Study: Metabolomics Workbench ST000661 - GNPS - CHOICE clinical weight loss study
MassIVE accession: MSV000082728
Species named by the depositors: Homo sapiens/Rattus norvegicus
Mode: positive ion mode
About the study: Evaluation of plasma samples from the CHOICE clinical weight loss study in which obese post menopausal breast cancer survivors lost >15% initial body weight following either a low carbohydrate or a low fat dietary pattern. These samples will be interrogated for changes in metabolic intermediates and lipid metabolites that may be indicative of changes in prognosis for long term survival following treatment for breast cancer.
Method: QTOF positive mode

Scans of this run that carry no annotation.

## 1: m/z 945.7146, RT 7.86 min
928.7271:35 910.7174:100 894.7251:74 892.7101:20 628.4650:30 616.5018:59 615.4976:30 612.4707:22 600.5063:16 277.2175:20

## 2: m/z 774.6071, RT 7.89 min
774.6090:100 757.5976:15 633.5801:98 575.4986:5 501.3578:16 477.3581:10 184.0731:4

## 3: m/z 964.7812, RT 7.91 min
964.7772:100 946.7700:4 895.7346:10 879.7405:11 877.7236:3 795.6463:4 617.5121:5 601.5162:7 535.4368:4 493.3883:6

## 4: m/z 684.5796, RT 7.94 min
684.5732:83 551.5005:100 439.3427:6 411.3083:69 383.3051:5 383.2735:6 337.2746:3 239.2355:3

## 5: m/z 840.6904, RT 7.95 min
840.6810:100 781.5632:3 655.5627:31 589.4827:3 561.4480:2 533.4209:2 505.3853:2 495.4392:11 467.3706:2 184.0735:5

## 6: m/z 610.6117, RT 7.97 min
593.5118:5 575.5013:100 340.2841:3 339.2906:6 337.2737:49 313.2738:61 311.2574:4 264.2691:13 263.2397:8 257.2462:3

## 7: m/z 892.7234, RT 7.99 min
892.7172:100 857.6840:3 841.6876:9 717.5657:19 613.4818:10 587.4677:3 561.4508:6 547.4713:14 489.3570:6 184.0736:3

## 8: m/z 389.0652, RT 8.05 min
389.0652:5 371.0546:17 195.0366:100 152.9895:2 134.9789:5 116.9690:37

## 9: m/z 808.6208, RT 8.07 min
808.6146:100 773.6464:1 667.5992:5 535.3983:2 528.3702:1 420.3223:4 417.3362:11 392.2924:4 389.3044:11 184.0730:2

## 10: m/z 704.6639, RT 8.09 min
704.6670:100 628.6071:8 383.3145:3 382.3020:4 282.2805:7 264.2696:28 262.2529:16 250.2532:4 184.0733:7 59.0645:18

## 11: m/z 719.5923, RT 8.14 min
719.5844:100 659.4872:21 623.5248:4 437.3227:4 375.2313:3 375.2228:6 323.2263:3 321.2076:5 319.1970:18 59.0645:9

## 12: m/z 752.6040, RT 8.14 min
752.6061:100 735.6031:2 577.5168:35 563.5042:2 493.3900:3 479.3364:27 453.3588:5 453.3224:18 392.2895:2 361.2751:4

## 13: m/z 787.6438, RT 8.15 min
787.6436:100 769.6356:6 615.4969:13 587.4672:2 577.5192:1 531.4019:4 505.3874:8 493.4243:9 277.2170:3 184.0737:12

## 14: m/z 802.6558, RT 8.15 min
785.6282:82 767.6150:12 601.5211:34 575.5038:15 546.4020:11 529.3878:36 505.3884:87 503.3743:100 185.0766:10 184.0740:89

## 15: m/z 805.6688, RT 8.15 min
805.6677:100 788.6473:7 787.6390:5 616.5010:6 605.4748:20 577.4444:10 549.4133:19 506.3878:6 495.4397:12 293.2116:8

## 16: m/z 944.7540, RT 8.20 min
944.7531:100 909.7153:6 893.7226:17 875.7106:6 769.5967:32 629.4766:8 613.4821:28 599.5026:20 529.3882:5 489.3581:8

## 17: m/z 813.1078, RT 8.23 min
794.6801:75 627.5376:45 613.4737:100 603.5358:36 533.4263:38 532.4066:63 531.4017:71 530.3881:54 277.2195:44 184.0727:72

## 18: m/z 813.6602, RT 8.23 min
813.6609:100 795.6488:15 628.5371:2 613.4813:17 595.4685:2 533.4178:5 531.3989:2 519.4395:9 277.2168:2 184.0730:8

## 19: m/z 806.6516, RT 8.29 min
806.6561:100 789.6549:7 771.6422:7 603.5354:9 575.5034:6 547.4697:5 533.3877:12 509.3849:6 507.3676:17 195.0366:11

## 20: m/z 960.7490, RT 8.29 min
960.7495:100 891.7073:3 601.5177:3 599.5036:15 575.5034:17 551.3935:3 537.3783:3 503.3731:5 491.3738:12 337.2751:3

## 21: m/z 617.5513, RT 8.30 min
599.5955:30 587.5924:10 281.2657:12 280.2645:12 265.2735:6 264.2691:7 263.2566:77 262.2533:100 251.2553:8 250.2520:7

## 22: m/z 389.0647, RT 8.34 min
389.0645:5 371.0545:16 195.0365:100 152.9896:3 134.9793:5 116.9690:33

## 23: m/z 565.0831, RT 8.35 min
565.0816:6 371.0539:100 353.0434:3 329.0074:15 310.9958:7 268.9467:3 195.0361:30 116.9684:4

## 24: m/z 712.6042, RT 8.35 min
712.6085:94 710.3472:3 694.6135:7 624.5066:4 579.5332:100 439.3408:38 411.3110:31 395.3140:3 384.3178:4 312.2397:4

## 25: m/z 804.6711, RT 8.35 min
804.6669:100 787.6422:37 663.6178:15 615.4995:9 603.5336:13 531.4033:8 507.4051:9 505.3869:90 493.4236:7 277.2166:4

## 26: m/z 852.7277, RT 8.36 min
817.6877:83 793.6282:36 711.6249:26 693.5645:56 669.6354:21 601.5175:16 589.4818:81 561.4495:81 523.4705:100 184.0735:17

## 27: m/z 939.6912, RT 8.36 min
921.7412:34 870.7207:49 829.6172:48 821.6249:55 815.6018:46 793.5924:48 779.5760:71 769.5986:100 578.5180:67 577.5168:42

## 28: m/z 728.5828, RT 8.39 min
728.5786:100 726.2743:3 711.5490:5 623.4998:12 575.4998:1 455.3161:12 383.3157:30 315.2798:1 311.2383:3 293.2301:2

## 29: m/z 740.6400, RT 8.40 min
740.6371:100 607.5571:2 599.5064:2 579.5319:4 551.5021:35 495.3985:3 467.3725:88 439.3383:6 439.3018:2 438.3312:2

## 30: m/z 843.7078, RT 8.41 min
843.7028:100 826.6633:5 825.6885:7 615.4983:21 589.4807:10 587.4611:20 561.4482:12 549.4861:20 277.2159:5 195.0355:19

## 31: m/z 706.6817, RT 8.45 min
706.6783:100 689.5634:17 601.5081:28 433.3201:12 432.3183:13 385.3209:39 384.3186:65 383.3155:31 288.2381:11 59.0648:28

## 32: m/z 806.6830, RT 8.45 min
806.6825:100 789.6528:13 617.5118:9 601.5129:10 589.4834:13 561.4501:8 533.4169:8 509.4124:7 507.4007:10 495.4388:11

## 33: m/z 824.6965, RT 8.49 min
824.6877:100 789.6566:14 773.6628:17 589.4814:23 573.4842:9 561.4506:10 533.4205:23 517.4275:8 495.4389:55 277.2174:9

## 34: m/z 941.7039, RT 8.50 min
941.7039:100 923.7358:2 837.6584:2 829.6155:18 823.6486:2 815.6000:5 795.6102:11 781.5944:33 769.5948:20 575.5006:3

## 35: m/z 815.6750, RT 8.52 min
815.6818:100 797.6633:11 615.4968:20 587.4667:6 561.4509:3 559.4337:5 533.4198:10 521.4567:19 277.2167:5 184.0738:17

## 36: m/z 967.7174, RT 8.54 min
967.7195:100 951.7261:2 879.6279:3 863.6655:1 855.6313:16 841.6129:3 821.6234:17 807.6101:44 795.6098:14 623.4993:2

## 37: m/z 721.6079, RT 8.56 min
721.6008:100 703.5557:3 580.5395:18 549.4836:5 465.3584:8 461.3398:3 437.3153:3 184.0729:8 127.1105:2 59.0637:14

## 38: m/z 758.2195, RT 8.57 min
758.2183:100 755.8734:4 503.1068:17 429.0881:10 415.0380:5 355.0719:6 341.0182:11 326.9690:3 281.0497:24 221.0836:4

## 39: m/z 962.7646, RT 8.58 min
962.7639:100 836.6575:3 601.5189:27 577.5177:13 537.3788:3 505.3884:4 503.3732:4 493.3887:12 491.3729:12 339.2898:3

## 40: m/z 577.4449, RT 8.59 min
577.4470:100 575.6249:2 293.2126:27 275.1985:3 265.2516:1 239.2377:2 123.1185:1 95.0855:1 71.0905:1 57.0738:1

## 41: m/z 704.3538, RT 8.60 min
687.5474:26 687.5270:16 686.5232:21 601.5356:44 599.5193:20 599.4975:32 545.4892:37 527.4746:21 407.3135:100 184.0713:14

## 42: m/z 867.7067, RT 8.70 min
867.7081:100 864.9623:1 849.6959:15 767.6188:2 613.4821:12 611.4653:4 589.4848:1 587.4669:6 573.4880:7 277.2157:1

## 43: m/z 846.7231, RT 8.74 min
828.7124:11 722.5994:8 661.6116:29 590.4857:100 589.4807:43 552.5058:35 551.5020:21 549.4534:5 277.2174:11 184.0735:89

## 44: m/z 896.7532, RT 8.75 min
896.7413:100 878.7224:10 845.7219:3 616.4960:3 615.4865:3 614.4828:3 589.4795:9 551.5004:15 505.3890:2 467.3715:5

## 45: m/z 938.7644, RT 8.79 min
938.7629:100 577.5191:27 553.4094:3 539.3934:4 527.3940:2 513.3777:3 505.3886:8 493.3884:13 479.3726:5 467.3731:11

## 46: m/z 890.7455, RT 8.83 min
890.7395:100 855.7098:27 839.7092:25 837.6945:7 631.4907:19 613.4821:16 591.4626:10 575.4683:12 563.5028:13 561.4892:23

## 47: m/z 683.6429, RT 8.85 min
666.5739:3 578.5215:100 577.5183:19 410.3354:79 409.3315:60 384.3196:53 383.3161:44 382.3036:4 266.2560:3 265.2527:4

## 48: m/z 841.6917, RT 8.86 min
841.6906:100 615.4972:3 613.4818:64 587.4657:3 585.4510:2 561.4503:38 559.4367:3 547.4712:37 277.2165:23 151.1119:2

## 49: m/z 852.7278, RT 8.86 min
852.7199:100 817.6898:16 801.6938:20 799.6766:9 589.4813:35 573.4860:11 561.4503:35 545.4558:11 523.4709:61 277.2158:10

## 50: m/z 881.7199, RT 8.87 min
863.7351:30 846.7184:80 830.7202:34 828.7118:29 590.4848:100 589.4788:54 552.5038:92 551.4977:66 508.4077:29 507.3998:25

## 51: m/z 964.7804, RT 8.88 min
964.7777:100 603.5339:23 579.5291:4 577.5197:3 553.4064:4 539.3922:4 505.3893:3 495.4048:3 493.3883:14 491.3732:3

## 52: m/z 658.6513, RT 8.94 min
658.6441:100 640.6359:10 628.6288:2 430.3758:4 308.2935:2 292.2991:4 290.2838:10 282.2776:2 264.2687:17 262.2529:15

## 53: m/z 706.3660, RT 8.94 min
601.5193:100 409.3455:33 409.3294:59 407.3139:72 264.2739:5 250.2475:5

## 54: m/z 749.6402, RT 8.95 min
731.5920:19 601.5160:100 573.4843:23 547.4696:22 545.4728:16 493.3839:49 489.3881:14 437.3603:97 435.3469:81 59.0649:20

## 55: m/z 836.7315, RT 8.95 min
836.7220:100 819.7007:9 801.6964:17 591.4941:10 577.5181:12 563.4633:15 549.4838:6 545.4590:7 537.4492:12 523.4683:11

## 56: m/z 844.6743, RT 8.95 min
827.7084:83 826.7023:50 616.5009:100 615.4976:44 590.4861:26 588.4696:64 587.4703:28 550.4891:71 549.4856:65 195.0360:64

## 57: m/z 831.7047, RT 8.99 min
831.7056:100 813.7014:11 602.5260:8 600.5074:10 589.4825:26 575.4655:24 537.4879:29 534.4272:7 532.4041:9 277.2171:7

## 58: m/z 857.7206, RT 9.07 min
857.7289:100 855.0146:1 839.7141:9 615.4975:14 601.4819:6 600.5001:2 589.4796:3 575.4673:8 563.5004:15 277.2178:3

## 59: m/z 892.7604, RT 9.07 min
879.7371:45 857.7311:72 841.7237:63 619.4942:24 615.4950:56 605.4777:23 601.4810:21 599.5026:21 575.4688:46 563.5023:100

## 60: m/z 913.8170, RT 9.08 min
896.7402:49 895.7367:17 633.5085:11 631.4929:33 629.4764:20 616.5015:100 615.4976:51 603.5329:20 600.5063:61 599.5025:32

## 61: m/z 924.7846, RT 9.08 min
924.7748:100 906.7231:10 873.7523:4 836.6416:9 749.6269:3 617.5120:6 589.4819:5 579.5342:14 495.4036:3 467.3739:4

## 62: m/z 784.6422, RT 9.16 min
784.6436:100 766.6273:4 601.5180:4 575.4996:4 511.3741:4 511.3553:4 439.3825:10 437.3728:6 248.2382:4 184.0742:23

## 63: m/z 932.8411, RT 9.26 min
914.7783:23 897.7514:50 881.7562:77 879.7415:33 617.5121:22 615.4963:100 613.4818:28 603.5327:85 599.5017:36 277.2166:17

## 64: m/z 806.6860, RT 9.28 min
806.6824:100 789.6638:10 789.6101:4 603.5355:52 577.5187:21 575.5036:91 552.5364:4 549.4865:31 533.4230:7 495.4403:22

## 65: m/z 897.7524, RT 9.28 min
897.7516:100 879.7413:26 797.6643:3 757.6338:4 617.5101:9 615.4969:41 614.4852:3 613.4820:18 603.5335:28 277.2170:5

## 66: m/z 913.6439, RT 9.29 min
896.7405:100 895.7331:15 616.4998:68 615.4971:40 614.4856:38 613.4794:22 602.5192:24 601.5172:12 600.5052:28 599.5023:15

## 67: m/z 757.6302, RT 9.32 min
757.6268:100 739.6104:3 503.5026:6 501.4857:13 500.4806:6 473.3624:7 265.2726:5 264.2688:10 263.2573:11 262.2545:15

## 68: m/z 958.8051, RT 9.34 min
958.8023:100 923.7645:31 907.7712:31 905.7570:13 643.5264:9 641.5114:10 631.4912:10 629.5474:20 613.4808:10 603.5334:9

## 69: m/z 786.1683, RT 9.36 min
756.6305:25 503.5092:20 502.4841:100 501.4949:40 439.3759:36 266.2993:36 265.2715:62 264.2622:33 262.2547:81 184.0754:18

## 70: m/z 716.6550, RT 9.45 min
716.6552:100 575.5018:10 555.5198:12 526.4847:11 525.4811:10 470.4242:14 469.4128:12 442.3850:26 441.3865:23 440.3817:16

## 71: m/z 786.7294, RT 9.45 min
786.7315:100 577.5117:8 549.4871:31 521.4577:40 493.4276:31 489.3907:9 467.4066:11 465.3940:17 439.3780:32 184.0742:42

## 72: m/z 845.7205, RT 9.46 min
845.7162:100 617.5134:6 599.5038:5 597.4904:5 589.4814:58 563.4674:4 551.5026:20 519.4417:5 517.4238:9 277.2160:11

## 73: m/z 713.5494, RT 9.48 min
552.5058:63 551.5010:17 524.4752:46 523.4717:15 496.4449:27 468.4136:30 467.4098:16 440.3813:100 439.3773:71 412.3509:17

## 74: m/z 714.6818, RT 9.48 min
553.5071:78 552.5064:31 525.4782:44 524.4737:25 469.4164:25 468.4129:24 441.3849:100 440.3812:99 439.3796:38 412.3496:25

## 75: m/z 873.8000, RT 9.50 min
855.7372:15 617.5126:100 616.5013:7 593.5112:4 591.4971:36 589.4802:48 579.5335:49 577.5157:25 575.5014:6 277.2170:12

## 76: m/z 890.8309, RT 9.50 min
873.7516:22 619.5270:5 617.5128:100 603.5324:7 593.5128:31 591.4979:46 589.4807:4 577.5183:47 575.5029:37 279.2330:4

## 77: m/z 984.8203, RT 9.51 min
984.8184:100 966.8019:5 949.7861:14 933.7823:18 931.7707:12 667.5281:10 665.5082:5 651.5270:6 605.5449:4 603.5337:32

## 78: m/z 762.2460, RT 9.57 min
526.4463:10 523.5051:10 504.4998:5 502.5034:41 282.2758:11 280.2655:11 266.2772:7 265.2718:11 264.2702:100 184.0750:12

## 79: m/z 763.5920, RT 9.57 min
576.5031:18 575.5053:100 547.4773:22 491.4113:94 467.4140:83 466.3948:26 465.3933:24 464.3700:23 463.3760:31 184.0715:26

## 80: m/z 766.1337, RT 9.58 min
604.5373:12 576.5057:100 575.5023:31 548.4754:20 520.4429:16 492.4130:85 491.4091:46 468.4129:71 467.4092:46 466.3962:10

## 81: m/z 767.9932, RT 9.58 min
578.5123:100 577.5095:77 576.5053:35 494.4189:68 493.4153:84 492.4122:52 470.4193:49 469.4162:72 468.4117:55 467.4052:26

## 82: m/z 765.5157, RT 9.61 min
604.5355:27 578.5206:23 576.5048:100 575.5015:37 548.4723:16 492.4129:89 491.4090:56 468.4120:74 467.4094:51 466.3970:15

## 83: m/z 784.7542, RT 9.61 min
784.7515:100 782.2627:1 528.5141:1 502.4975:24 500.4822:1 280.2652:2 264.2696:34 262.2543:3

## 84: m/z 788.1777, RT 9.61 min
505.5067:14 504.5078:23 503.4946:14 502.4984:34 491.4046:20 266.2788:17 265.2720:22 264.2679:100 262.2534:28 184.0751:23

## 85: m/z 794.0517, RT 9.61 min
776.6710:30 604.5275:100 603.5237:71 602.5209:29 576.4977:21 496.4348:55 495.4314:82 494.4240:94 493.4170:81 492.4120:43

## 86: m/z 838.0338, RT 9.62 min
820.7033:49 578.5206:100 564.4744:44 563.4644:28 550.4876:32 549.4858:25 525.4753:29 524.4771:42 523.4729:26 522.4635:37

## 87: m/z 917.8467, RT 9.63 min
900.7706:56 620.5310:25 619.5269:13 618.5167:100 617.5130:50 616.5007:29 615.4970:15 604.5367:51 603.5325:27 602.5210:19

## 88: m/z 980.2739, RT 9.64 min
980.2791:100 618.5119:74 617.5089:39 616.5154:16 604.5400:44 603.5317:20 602.5164:22 578.5291:15 503.1062:16 429.0887:15

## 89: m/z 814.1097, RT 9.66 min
795.6405:100 628.5348:15 541.4102:9 531.5156:14 519.4340:27 515.4050:27 265.2675:13 264.2660:21 262.2540:19 184.0773:41

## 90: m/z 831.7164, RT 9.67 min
831.7072:71 602.5204:27 600.5037:100 599.4996:64 522.4601:16 520.4416:94 519.4384:84 518.4291:25 517.4238:17 263.2378:17

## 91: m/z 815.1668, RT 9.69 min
799.6814:30 797.0571:52 621.0414:100 603.0281:92 599.4985:52 541.4295:30 525.4658:29 519.4468:46 467.4074:40 427.0095:79

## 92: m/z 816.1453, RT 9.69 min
799.6818:60 601.5193:22 599.5037:84 573.4864:9 571.4711:12 547.4734:10 521.4558:18 519.4410:100 517.4257:20 263.2403:6

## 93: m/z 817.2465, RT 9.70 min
799.6786:26 601.5172:13 599.5023:65 571.4699:7 547.4706:7 545.4532:4 521.4552:11 519.4402:100 517.4240:16 263.2376:4

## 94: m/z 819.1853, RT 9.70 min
801.6846:59 603.5234:19 602.5198:12 601.5089:92 600.5043:45 599.5031:12 521.4468:100 520.4438:99 519.4384:53 518.4294:16

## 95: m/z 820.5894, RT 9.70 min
803.6949:90 802.6900:39 603.5161:69 602.5143:64 601.5092:61 523.4617:52 522.4512:94 521.4460:100 520.4421:96 519.4369:31

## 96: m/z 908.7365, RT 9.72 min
897.7469:17 891.7060:100 635.5236:27 611.4656:17 603.5353:20 601.5139:22 591.5351:27 579.5278:18 577.5168:62 575.5024:17

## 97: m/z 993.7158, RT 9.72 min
993.7213:77 990.6851:12 975.8111:14 975.7872:18 933.7206:8 905.7139:39 847.6710:9 833.6188:30 195.0364:100 116.9698:11

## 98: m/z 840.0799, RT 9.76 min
825.6848:23 822.7091:55 580.5267:83 579.5248:100 578.5239:49 577.5154:20 566.4894:30 552.5114:20 551.4963:34 523.4763:26

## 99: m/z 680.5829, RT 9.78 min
680.5777:100 663.4439:6 645.5403:5 575.5010:71 409.3312:5 407.3168:66 383.3144:49 381.3026:5 379.2853:8 263.2365:3

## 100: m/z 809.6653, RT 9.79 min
809.6580:100 603.5325:25 575.5018:30 549.4872:9 547.4714:27 521.4551:23 519.4396:22 495.4415:26 493.4230:41 265.2530:5
